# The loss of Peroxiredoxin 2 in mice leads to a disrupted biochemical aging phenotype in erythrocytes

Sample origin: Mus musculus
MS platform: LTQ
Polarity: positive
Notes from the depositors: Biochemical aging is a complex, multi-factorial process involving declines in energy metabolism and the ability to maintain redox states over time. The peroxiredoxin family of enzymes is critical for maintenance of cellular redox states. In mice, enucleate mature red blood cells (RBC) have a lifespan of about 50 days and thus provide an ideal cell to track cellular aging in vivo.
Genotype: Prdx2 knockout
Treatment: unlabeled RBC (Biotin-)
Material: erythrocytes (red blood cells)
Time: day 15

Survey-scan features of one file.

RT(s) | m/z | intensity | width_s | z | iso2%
108 | 419.1 | 9.5e3 | 3 | - | -
109 | 122.2 | 1.4e4 | 20 | - | -
109 | 259.4 | 1.2e4 | 6 | - | -
109 | 121.1 | 6.1e4 | 19 | - | -
110 | 120.2 | 1.1e4 | 21 | - | -
110 | 232.1 | 6.1e4 | 2 | - | -
111 | 302.2 | 3.9e4 | 2 | - | -
111 | 234.0 | 7.0e4 | 33 | 1 | -
111 | 567.9 | 2.8e4 | 2 | - | -
111 | 305.0 | 2.8e4 | 2 | - | -
111 | 280.0 | 1.9e4 | 3 | - | -
111 | 230.0 | 1.8e4 | 2 | - | -
111 | 303.1 | 1.8e4 | 2 | - | -
111 | 362.1 | 1.0e4 | 3 | 1 | -
111 | 368.1 | 1.0e4 | 2 | - | -
112 | 446.1 | 2.2e4 | 2 | - | -
112 | 447.0 | 1.9e4 | 2 | - | -
112 | 243.2 | 1.6e4 | 2 | - | -
112 | 745.6 | 1.5e4 | 2 | - | -
112 | 389.8 | 1.2e4 | 4 | - | -
112 | 274.1 | 9.6e3 | 3 | - | -
112 | 341.7 | 9.2e3 | 2 | - | -
112 | 445.1 | 9.1e3 | 2 | - | -
112 | 539.0 | 9.0e3 | 2 | - | -
112 | 287.1 | 1.1e4 | 6 | - | -
112 | 306.1 | 1.0e4 | 2 | - | -
112 | 319.1 | 9.0e3 | 2 | - | -
113 | 296.1 | 1.1e4 | 2 | - | -
114 | 394.5 | 2.7e4 | 6 | - | -
114 | 419.1 | 2.0e4 | 2 | 1 | 11
114 | 329.2 | 1.3e4 | 3 | - | -
114 | 380.2 | 1.0e4 | 2 | - | -
117 | 121.1 | 6.1e4 | 20 | - | -
117 | 160.1 | 2.2e4 | 17 | - | -
118 | 436.1 | 4.5e4 | 3 | 1 | 11
119 | 240.1 | 1.9e4 | 2 | - | -
119 | 246.0 | 1.9e4 | 6 | - | -
119 | 245.1 | 1.9e4 | 3 | - | -
119 | 336.4 | 1.2e4 | 3 | - | -
119 | 217.1 | 4.3e4 | 14 | - | -
